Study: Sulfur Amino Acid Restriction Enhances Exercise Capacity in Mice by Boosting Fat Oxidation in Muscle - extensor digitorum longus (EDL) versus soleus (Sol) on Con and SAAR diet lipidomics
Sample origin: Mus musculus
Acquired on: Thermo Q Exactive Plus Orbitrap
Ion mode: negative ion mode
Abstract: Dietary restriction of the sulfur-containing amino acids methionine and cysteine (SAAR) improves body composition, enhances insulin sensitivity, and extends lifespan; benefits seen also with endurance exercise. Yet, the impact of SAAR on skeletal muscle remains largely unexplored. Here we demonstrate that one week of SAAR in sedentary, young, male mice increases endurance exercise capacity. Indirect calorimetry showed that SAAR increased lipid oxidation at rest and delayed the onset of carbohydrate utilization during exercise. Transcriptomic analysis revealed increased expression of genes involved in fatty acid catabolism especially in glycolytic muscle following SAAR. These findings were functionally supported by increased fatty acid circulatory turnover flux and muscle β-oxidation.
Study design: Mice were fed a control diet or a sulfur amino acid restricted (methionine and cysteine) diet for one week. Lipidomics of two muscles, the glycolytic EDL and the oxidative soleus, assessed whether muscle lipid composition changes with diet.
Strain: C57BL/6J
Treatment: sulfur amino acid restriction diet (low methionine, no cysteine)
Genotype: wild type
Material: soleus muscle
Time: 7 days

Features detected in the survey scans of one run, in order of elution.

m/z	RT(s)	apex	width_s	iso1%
804.366	1156	1.8e5	20	50
689.719	1156	1.6e5	33	-
801.843	1156	8.7e4	24	-
807.816	1156	8.0e4	25	-
270.252	1156	7.5e4	17	-
704.738	1157	1.8e5	36	-
935.738	1157	8.4e4	11	-
760.304	1157	7.9e4	6	-
236.096	1157	7.6e4	35	-
871.741	1159	1.9e5	17	63
283.417	1159	9.0e4	78	-
414.159	1159	8.1e4	66	-
265.849	1159	7.9e4	29	-
353.343	1159	7.8e4	11	-
340.684	1160	2.3e5	165	-
719.617	1160	1.4e5	61	-
723.594	1160	1.1e5	95	-
443.261	1160	9.1e4	42	-
783.735	1160	7.5e4	22	-
490.147	1162	1.5e5	64	-
897.756	1162	1.5e5	13	60
969.995	1162	1.5e5	14	63
441.264	1162	1.4e5	56	-
485.270	1162	1.1e5	25	-
698.607	1162	1.1e5	25	-
220.147	1162	9.3e4	81	-
961.707	1163	3.5e5	7	68
692.560	1163	2.1e5	63	-
989.803	1163	2.1e5	17	60
693.553	1163	1.5e5	32	47
255.104	1163	1.1e5	100	-
703.592	1163	1.0e5	45	-
748.063	1163	9.9e4	10	-
717.573	1163	8.9e4	75	-
283.028	1163	8.7e4	26	-
734.951	1163	8.4e4	20	-
287.004	1163	6.8e4	24	-
911.736	1164	3.1e5	11	64
563.578	1164	2.8e5	22	42
991.766	1164	1.3e5	28	81
